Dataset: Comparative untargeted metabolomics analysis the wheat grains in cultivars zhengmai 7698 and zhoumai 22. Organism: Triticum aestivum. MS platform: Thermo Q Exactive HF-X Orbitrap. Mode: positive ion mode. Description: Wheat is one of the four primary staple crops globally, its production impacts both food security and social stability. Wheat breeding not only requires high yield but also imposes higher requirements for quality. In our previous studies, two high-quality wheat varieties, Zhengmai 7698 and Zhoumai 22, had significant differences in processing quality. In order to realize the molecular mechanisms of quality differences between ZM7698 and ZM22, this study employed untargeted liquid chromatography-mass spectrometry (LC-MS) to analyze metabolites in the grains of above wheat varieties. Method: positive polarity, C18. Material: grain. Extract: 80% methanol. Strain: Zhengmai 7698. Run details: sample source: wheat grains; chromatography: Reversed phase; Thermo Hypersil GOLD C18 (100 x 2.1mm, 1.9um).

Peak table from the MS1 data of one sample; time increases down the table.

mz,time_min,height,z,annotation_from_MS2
264.2296,9.21,8.7e7,1,
324.2894,9.21,7.4e7,1,C20H38NO2+
542.3206,9.23,2.7e9,1,C26H50NNaO7P+
483.2477,9.23,1.6e8,1,
610.3085,9.23,1.5e8,1,
1061.6528,9.23,8.6e7,1,
604.2916,9.23,4.0e7,1,
1323.8830,9.23,3.9e7,1,
520.3389,9.23,2.3e9,1,
279.6468,9.23,1.0e8,2,
1039.6709,9.23,9.4e7,1,
539.8145,9.23,2.9e7,-,
1301.9010,9.24,1.0e8,1,
799.5321,9.32,4.9e7,1,
581.5012,9.34,1.2e8,1,
302.2712,9.34,4.5e7,-,
302.2067,9.34,2.9e7,1,
109.1014,9.35,3.0e7,-,
377.2659,9.35,1.4e8,1,
302.2243,9.35,1.1e8,1,
280.2449,9.35,5.0e7,-,
142.1226,9.35,3.2e7,-,
302.2767,9.35,3.1e7,-,
364.2155,9.36,1.7e8,1,
476.2745,9.36,8.2e7,1,LPE 16:0; C21H44NO7P [M+Na]+
454.2925,9.36,6.2e7,1,LPE 16:0; C21H44NO7P [M+H]+
299.2369,9.36,5.3e7,2,
559.5191,9.38,7.0e8,1,C36H67N2O2+
245.2262,9.38,3.9e8,1,C18H29+
170.1539,9.38,4.7e7,-,
210.1852,9.38,3.8e7,-,
302.2450,9.38,1.1e10,-,
280.2632,9.38,5.6e9,1,C18H34NO+
198.1853,9.38,8.2e7,1,
175.1482,9.38,3.0e7,-,
578.4927,9.38,3.0e7,2,
147.1167,9.38,2.6e7,1,
263.2366,9.39,1.4e9,1,C18H31O+
496.3394,9.39,1.7e8,1,LPC 16:0; C24H50NO7P [M+H]+
156.1383,9.39,4.0e7,-,
109.1014,9.39,3.2e7,1,
163.1481,9.39,2.8e7,1,
518.3215,9.40,1.4e8,1,C24H50NNaO7P+
515.3190,9.40,4.5e7,1,
224.2009,9.40,4.1e7,-,
184.1696,9.40,6.4e7,1,
212.2010,9.40,3.1e7,-,
303.2483,9.41,2.3e9,1,
438.8647,9.41,3.8e7,-,
302.2883,9.42,3.3e7,-,
302.2131,9.42,2.9e7,-,
531.2691,9.42,4.8e7,1,
142.1226,9.42,3.5e7,-,
161.1325,9.42,3.1e7,1,
370.2327,9.43,5.6e7,-,
553.2510,9.43,3.5e7,1,
268.2633,9.45,1.0e8,1,
290.2451,9.45,9.7e7,1,
716.5217,9.46,7.2e7,-,PE 34:2; C39H74NO8P [M+H]+
116.9861,9.46,3.2e7,-,
761.5878,9.46,2.9e7,-,
585.4121,9.48,3.6e7,-,
116.9860,9.50,3.3e7,-,
439.2364,9.50,3.0e7,1,
377.2654,9.51,2.2e9,1,
782.5683,9.51,1.2e9,1,
784.5822,9.51,4.9e8,1,
323.1954,9.51,1.2e8,1,
337.2733,9.51,6.6e7,1,
355.2838,9.51,5.0e7,1,C21H39O4+
575.5028,9.51,3.1e7,-,C37H68O5 [M+H-H2O]+
717.5251,9.52,3.2e7,-,
116.9860,9.54,3.7e7,-,
738.5037,9.55,4.9e7,-,C39H74NO8P [M+Na]+
149.0121,9.58,6.7e7,1,
544.3369,9.59,7.6e7,1,
522.3550,9.59,7.2e7,1,LPC 18:1; C26H52NO7P [M+H]+
541.3342,9.60,4.0e7,1,
518.3209,9.62,1.6e9,1,
459.2476,9.62,1.3e8,1,
586.3086,9.62,1.0e8,1,
1277.9011,9.62,6.7e7,1,
496.3389,9.63,2.0e9,1,
991.6716,9.63,5.6e7,1,C48H101N2O14P2+
278.2632,9.65,4.2e7,-,
395.2749,9.65,2.7e7,2,
278.2223,9.65,2.6e7,-,
256.2631,9.67,1.4e10,1,
278.2452,9.67,5.7e9,1,
511.5193,9.67,9.0e8,1,C32H67N2O2+
533.5012,9.67,5.4e8,1,C32H66N2NaO2+
340.2158,9.67,8.6e7,1,
595.4718,9.67,3.2e7,1,
256.2504,9.70,8.1e7,-,
256.2970,9.70,3.9e7,-,
256.2839,9.70,3.4e7,-,
372.2418,9.71,3.1e7,1,
617.5134,9.73,1.2e8,1,
760.5840,9.73,6.7e7,-,PC 34:1; C42H82NO8P [M+H]+
774.5637,9.73,4.1e7,1,C42H81NO9P+
599.5029,9.73,3.0e7,-,
368.4248,9.74,7.7e7,1,C25H54N+
963.6006,9.77,6.6e8,1,
226.9515,9.77,4.4e7,1,
804.5505,9.78,3.1e8,1,
806.5644,9.78,1.4e8,1,
149.0121,9.78,6.2e7,1,
116.9861,9.78,3.8e7,-,
872.5378,9.78,2.9e7,1,
348.2871,9.79,6.5e7,1,
591.4956,9.79,3.8e7,1,
469.3651,9.80,5.0e7,1,
415.2365,9.81,4.4e7,1,
331.2841,9.82,4.6e7,1,
421.2536,9.82,4.4e7,1,
353.2657,9.83,4.0e9,1,
313.2736,9.83,1.4e8,1,
466.3910,9.84,3.2e7,1,
544.3373,9.85,1.1e8,-,
221.6121,9.85,3.0e7,-,
634.5378,9.85,1.4e8,1,
142.1227,9.86,5.9e7,-,
135.1168,9.86,5.4e7,1,
563.4985,9.86,3.4e7,-,
282.2789,9.87,2.0e10,1,
564.5539,9.87,1.7e9,1,
522.3553,9.87,4.4e8,1,
198.1854,9.87,1.2e8,1,
545.3406,9.87,3.3e7,1,
304.2608,9.87,1.5e10,1,
265.2525,9.87,1.1e9,1,C18H33O+
247.2420,9.87,5.5e8,1,C18H31+
240.2323,9.87,1.1e8,-,
240.2686,9.87,4.2e7,-,
212.2010,9.88,1.4e8,1,
184.1697,9.88,9.9e7,1,
170.1540,9.88,8.2e7,1,
441.8884,9.88,6.2e7,2,
156.1384,9.88,6.2e7,-,
114.0916,9.88,4.2e7,-,
585.5325,9.88,7.4e8,1,C36H70N2NaO2+
226.2166,9.88,1.5e8,1,C14H28NO+
583.0258,9.88,6.6e7,2,
128.1071,9.88,5.3e7,-,
177.1639,9.88,3.1e7,1,
109.1015,9.88,2.9e7,-,
563.5504,9.89,4.2e9,-,C36H71N2O2+
149.1325,9.89,6.4e7,1,
163.1481,9.89,4.7e7,1,
566.5608,9.90,5.3e7,1,
191.1795,9.90,2.9e7,-,
221.6159,9.90,2.9e7,-,
264.2688,9.90,3.4e7,-,C18H34N+
582.5243,9.91,7.6e7,-,
282.3026,9.91,5.4e7,-,
121.1013,9.91,4.0e7,-,
282.3699,9.92,3.2e7,1,
282.3130,9.92,4.1e7,-,
304.2989,9.92,3.4e7,-,
282.2342,9.92,3.0e7,-,
301.2526,9.93,4.2e7,-,
282.1942,9.94,3.7e7,-,
647.5030,9.94,2.8e7,-,
304.2344,9.95,7.6e7,-,
397.2924,9.95,5.9e7,1,
507.2694,9.95,4.4e7,-,C22H45NaO9P+
304.1643,9.97,3.8e7,1,
304.2871,9.98,5.4e7,1,
366.2314,9.99,1.1e8,1,
372.2485,10.00,5.0e7,-,
304.2177,10.00,2.7e7,1,
304.2219,10.02,3.5e7,-,
600.4658,10.03,4.7e7,1,
304.2772,10.03,3.8e7,-,
627.4333,10.04,6.5e7,1,
304.3045,10.04,2.6e7,1,
325.2111,10.05,7.8e8,1,
351.2205,10.05,7.4e7,1,
319.1944,10.05,5.9e7,1,
465.2976,10.06,3.0e7,1,
379.2816,10.07,4.1e8,1,
393.1986,10.07,6.1e7,1,
531.2609,10.07,3.0e7,1,
302.2455,10.07,2.9e7,1,
509.2791,10.08,3.0e7,1,
461.1862,10.09,3.7e7,1,
437.3599,10.10,2.7e7,1,
270.2791,10.11,1.4e8,1,C17H36NO+
292.2610,10.11,1.3e8,1,
388.3548,10.14,3.6e7,1,
116.9861,10.14,3.3e7,-,
778.5521,10.16,5.7e7,1,
559.5169,10.19,3.7e8,1,
777.5485,10.19,1.2e8,-,
149.0121,10.20,6.0e7,-,
537.5353,10.20,5.7e7,1,C34H69N2O2+
330.2764,10.21,4.5e8,1,
308.2946,10.21,9.6e7,1,
323.2555,10.22,2.0e8,1,
959.5698,10.23,5.5e7,1,
599.4279,10.26,2.2e8,1,
367.2817,10.28,1.3e8,1,
318.2766,10.31,1.2e8,1,
296.2948,10.31,5.9e7,-,C19H38NO+
467.3131,10.32,2.7e7,1,
523.3604,10.36,5.4e7,1,
447.3232,10.38,3.2e7,1,
786.5999,10.40,3.0e8,1,PC 36:2; C44H84NO8P [M+H]+
808.5817,10.40,2.5e8,1,
804.5508,10.40,1.7e8,1,
806.5651,10.40,9.9e7,1,
327.2205,10.40,5.3e7,-,
301.2112,10.41,2.2e8,1,
369.1987,10.41,6.8e7,1,
359.2467,10.41,5.6e7,1,
579.4335,10.41,3.6e7,1,
615.4950,10.42,1.7e9,1,
575.5032,10.42,1.4e8,1,C37H67O4+
437.1858,10.42,4.1e7,1,
653.4751,10.42,3.0e7,1,
433.4038,10.42,2.6e7,1,C29H53O2+
631.4912,10.43,9.6e7,1,
447.2862,10.48,1.9e9,1,
425.3046,10.48,2.1e8,1,C28H41O3+
449.3386,10.48,2.0e8,1,
427.3568,10.48,8.6e7,1,C29H47O2+
764.5198,10.48,6.1e7,1,C41H76NO8P [M+Na]+
871.5842,10.48,4.8e7,1,C56H80NaO6+
601.5189,10.48,3.5e7,1,C39H70O5 [M+H-H2O]+
167.0703,10.48,3.0e7,1,
742.5377,10.49,8.1e7,-,C41H77NO8P+
567.5819,10.53,2.6e8,1,
743.5410,10.53,3.8e7,-,
465.3337,10.53,3.7e7,1,
479.3129,10.53,2.8e7,1,
306.2764,10.54,3.9e9,1,
589.5639,10.54,2.9e8,1,
341.3050,10.54,5.2e7,1,
368.2472,10.54,3.5e7,1,
284.2945,10.55,5.0e9,1,
524.3710,10.60,6.8e7,1,LPC 18:0; C26H54NO7P [M+H]+
413.2659,10.61,3.4e8,1,
613.4800,10.61,8.8e7,1,
546.3528,10.61,5.7e7,1,
327.2268,10.62,2.5e8,1,
591.4958,10.62,7.9e7,1,
395.2143,10.62,5.2e7,1,
463.2017,10.62,4.0e7,1,
353.2362,10.62,3.9e7,1,
435.3595,10.63,1.7e8,1,
941.6167,10.63,7.2e7,1,
802.5352,10.64,2.7e8,1,C44H78NNaO8P+
780.5533,10.68,6.9e8,1,PC 36:5; C44H78NO8P [M+H]+
393.2972,10.68,4.4e8,-,
739.6055,10.68,1.1e8,1,
449.2850,10.68,8.3e7,1,
381.2970,10.69,7.7e9,1,
341.3050,10.69,3.0e8,1,
413.3776,10.69,1.2e8,1,
359.3153,10.69,1.2e8,1,MG 18:0; C21H42O4 [M+H]+
443.2683,10.69,4.6e7,1,
690.6004,10.71,1.7e8,1,
212.2010,10.71,3.1e7,-,
275.2733,10.72,1.3e8,1,C20H35+
240.2322,10.72,4.0e7,-,
226.2167,10.72,3.6e7,1,
268.2635,10.72,3.5e7,1,C17H34NO+
310.3101,10.73,6.8e9,1,
619.6132,10.73,1.0e9,1,
293.2838,10.73,3.6e8,1,
740.5646,10.73,2.7e7,1,
332.2920,10.74,7.6e9,1,
254.2480,10.74,4.0e7,1,
641.5953,10.75,1.9e8,1,
394.3009,10.75,1.1e8,-,
332.3156,10.76,5.1e7,-,
400.2800,10.77,4.0e7,1,
394.2627,10.77,3.8e7,-,
332.2620,10.78,3.4e7,-,
425.3234,10.80,9.3e7,1,
601.4436,10.81,2.8e7,1,
397.3465,10.83,2.6e7,1,C28H45O+
647.3633,10.84,3.6e7,1,
419.3281,10.84,2.8e7,1,
738.5040,10.85,4.6e7,1,
435.2868,10.86,5.7e7,1,
615.4951,10.90,1.3e9,1,
449.3387,10.91,4.4e7,1,
584.5012,10.91,2.6e7,1,
613.4800,10.92,9.4e7,1,
226.9515,10.94,8.7e7,-,
775.5324,10.94,3.8e7,1,
803.5646,10.95,3.4e8,1,
405.3724,10.95,8.8e7,1,C27H49O2+
687.4416,10.96,1.4e8,-,
1277.9421,10.96,8.0e7,1,
647.4490,10.96,3.2e7,1,
463.3178,10.97,6.6e7,1,
607.3908,10.98,5.2e7,1,C38H56O4P+
685.4348,10.99,1.2e9,1,
663.4531,10.99,4.9e8,1,
1347.8817,10.99,1.6e8,1,
776.5792,10.99,4.9e7,1,
762.5037,11.00,2.2e8,1,C41H74NNaO8P+
701.4087,11.00,4.0e7,1,
740.5218,11.01,6.0e8,1,PE 36:4; C41H74NO8P [M+H]+
599.5029,11.01,3.0e8,1,
784.4861,11.01,4.6e7,1,
1301.9420,11.01,7.7e7,1,
939.6008,11.03,7.5e8,1,
786.5999,11.03,2.8e8,1,PC 36:2; C44H84NO8P [M+H]+
810.5993,11.03,3.8e7,1,
809.5857,11.04,2.7e7,-,
575.5032,11.05,6.5e7,1,C37H68O5 [M+H-H2O]+
313.2735,11.05,4.7e7,1,
639.4951,11.08,1.5e9,1,
351.2867,11.09,5.6e7,1,
979.5958,11.10,4.3e7,1,
629.4750,11.11,3.8e7,1,
797.5168,11.12,9.3e7,1,
730.5377,11.13,1.1e8,1,PC 32:2; C40H76NO8P [M+H]+
736.5329,11.13,1.0e8,1,
655.4917,11.13,8.4e7,1,
696.5404,11.13,3.0e7,1,
879.4964,11.13,2.7e7,1,
961.5852,11.20,2.5e8,1,
772.5845,11.20,4.3e7,-,C43H83NO8P+
671.4855,11.21,1.0e8,1,
817.5212,11.23,3.5e7,1,
801.5477,11.24,2.4e9,1,
375.3256,11.24,2.7e7,1,
617.5130,11.25,3.9e8,1,
337.2735,11.25,1.0e8,1,C21H37O3+
796.5930,11.25,4.1e7,1,
601.5173,11.25,3.0e7,1,
760.3012,11.25,3.0e7,1,
734.5688,11.26,4.0e7,1,
782.2834,11.26,3.6e7,1,
642.5143,11.27,7.6e7,1,
329.2425,11.27,3.3e7,1,
641.5064,11.29,2.0e8,-,
565.5665,11.29,4.2e7,1,C36H73N2O2+
857.5143,11.30,3.7e7,-,C43H79O13P [M+Na]+
587.5483,11.32,1.6e8,1,
673.5009,11.33,2.7e8,1,
133.0346,11.33,8.3e7,-,
848.5383,11.37,8.3e7,1,C45H80NNaO10P+
312.3258,11.38,3.0e8,1,
334.3078,11.38,1.9e8,1,
758.5687,11.39,2.3e9,1,PC 34:2; C42H80NO8P [M+H]+
780.5506,11.39,1.2e9,1,C42H80NNaO8P+
721.4775,11.39,3.0e7,1,
762.5042,11.40,2.9e7,1,
817.5431,11.43,2.9e7,1,
149.0121,11.44,1.3e8,-,
967.6284,11.44,4.4e7,-,
965.6167,11.48,1.6e8,1,
756.5535,11.48,4.0e7,1,PC 34:3; C42H78NO8P [M+H]+
133.0346,11.49,1.2e8,-,
433.3076,11.49,3.3e7,1,
491.2948,11.52,2.8e7,2,
409.3289,11.53,6.1e7,1,
338.3414,11.56,6.0e8,1,
617.5116,11.56,8.7e7,-,C39H69O5+
647.4858,11.56,3.2e7,1,
697.6581,11.56,3.0e7,1,
360.3232,11.57,1.1e9,1,
422.2940,11.57,2.5e8,1,
777.5426,11.57,3.5e7,2,
321.3153,11.57,3.3e7,1,C22H41O+
675.6764,11.57,2.7e7,1,
398.7618,11.58,2.1e8,2,
478.3293,11.58,3.6e7,1,C24H49NO6P+
778.4698,11.60,3.0e7,-,
641.5115,11.61,1.9e8,1,
103.0070,11.64,1.3e8,-,
463.7409,11.64,3.7e7,2,
637.4802,11.65,1.1e8,1,
121.0174,11.65,8.6e7,-,
738.5491,11.66,8.7e7,1,
262.9926,11.67,2.8e7,-,
167.0228,11.69,1.4e8,-,
135.0329,11.70,1.9e8,-,
103.0070,11.70,1.6e8,-,
377.7607,11.70,1.0e8,2,
264.9545,11.70,1.0e8,-,
103.9785,11.70,5.3e7,-,
278.9700,11.73,3.2e8,1,
649.5014,11.73,4.7e7,1,
431.7147,11.73,3.6e7,-,
506.8599,11.73,2.9e7,1,
474.8336,11.73,2.9e7,-,
246.9438,11.74,5.0e8,-,
214.9178,11.74,8.3e7,-,
376.9017,11.74,8.2e7,1,
399.7683,11.74,4.5e7,2,
408.9280,11.74,4.5e7,1,
232.9284,11.74,2.7e7,-,
136.0044,11.75,1.1e8,-,
121.0174,11.76,8.6e7,-,
873.4803,11.78,2.6e7,1,
151.0052,11.79,1.2e8,-,
433.3442,11.79,3.0e7,1,
479.2200,11.80,5.2e7,2,
149.0049,11.80,2.9e7,-,
132.9584,11.84,7.7e7,-,
151.0052,11.85,1.3e8,-,
